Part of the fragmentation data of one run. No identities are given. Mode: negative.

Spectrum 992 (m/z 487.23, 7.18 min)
    453.22,320
    451.21,999
    434.20,218
    421.20,233
    394.22,189
    365.21,218
    177.05,344
    171.03,218
    153.02,854
    127.04,228
    126.90,281

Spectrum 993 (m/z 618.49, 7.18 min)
    126.90,999

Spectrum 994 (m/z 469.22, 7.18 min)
    408.26,970
    407.26,999
    126.91,728

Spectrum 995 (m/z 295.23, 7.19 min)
    295.23,999

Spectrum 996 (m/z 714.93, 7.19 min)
    126.90,999

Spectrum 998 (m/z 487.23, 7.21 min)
    453.21,206
    452.22,413
    451.21,999
    421.20,640
    409.21,212
    407.23,250
    390.22,250
    389.21,206
    381.24,201
    381.21,228
    373.20,277
    339.20,282
    297.17,293
    153.09,233
    153.02,597
    151.00,266
    126.90,326
    126.03,271

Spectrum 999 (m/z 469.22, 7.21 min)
    408.27,999
    407.26,999
    390.22,571
    126.91,842

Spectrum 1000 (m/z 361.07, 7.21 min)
    233.15,222
    126.90,999

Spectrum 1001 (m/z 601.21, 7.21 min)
    601.21,999
    126.90,552

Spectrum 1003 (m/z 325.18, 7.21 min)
    325.18,999
    183.01,97

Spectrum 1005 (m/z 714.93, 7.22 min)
    126.91,999

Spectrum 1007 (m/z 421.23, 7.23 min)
    421.22,999
    227.13,526
    226.91,648
    126.90,621

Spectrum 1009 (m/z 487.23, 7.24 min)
    452.22,261
    451.22,999
    433.20,236
    422.21,186
    421.19,291
    403.20,206
    389.21,191
    381.22,246
    379.23,502
    253.20,191
    221.09,256
    153.02,678
    151.00,236
    125.03,507

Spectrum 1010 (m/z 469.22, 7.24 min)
    126.90,999
    125.03,579

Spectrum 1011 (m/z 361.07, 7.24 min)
    233.16,122
    233.15,110
    126.91,999

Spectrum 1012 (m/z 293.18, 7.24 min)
    293.18,999
    293.15,898
    127.11,608

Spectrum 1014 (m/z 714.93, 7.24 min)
    126.91,999

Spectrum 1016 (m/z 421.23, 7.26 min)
    421.22,999
    126.90,816

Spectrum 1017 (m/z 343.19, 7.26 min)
    343.19,999
    126.90,109

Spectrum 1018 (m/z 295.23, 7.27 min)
    295.23,999
    188.94,448

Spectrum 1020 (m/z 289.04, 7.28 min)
    289.05,847
    182.92,999

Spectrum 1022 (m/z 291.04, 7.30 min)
    291.04,999

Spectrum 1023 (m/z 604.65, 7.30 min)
    126.91,999

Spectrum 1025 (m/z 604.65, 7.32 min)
    184.82,216
    126.90,999

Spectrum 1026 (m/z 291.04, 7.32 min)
    291.04,999

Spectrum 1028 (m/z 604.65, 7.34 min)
    226.99,284
    126.91,999

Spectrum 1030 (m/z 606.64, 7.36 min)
    306.83,119
    126.90,999

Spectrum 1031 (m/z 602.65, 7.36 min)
    126.91,999

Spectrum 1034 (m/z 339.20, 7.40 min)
    339.20,999

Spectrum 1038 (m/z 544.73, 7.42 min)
    444.24,423
    348.20,912
    256.83,999
    126.91,815

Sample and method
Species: Asparagopsis taxiformis
Acquired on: Bruker timsTOF
Material: gametophyte thalli
Sampling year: 2022
Time: Spring
Sample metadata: month: 4; site: Shikmona
Title: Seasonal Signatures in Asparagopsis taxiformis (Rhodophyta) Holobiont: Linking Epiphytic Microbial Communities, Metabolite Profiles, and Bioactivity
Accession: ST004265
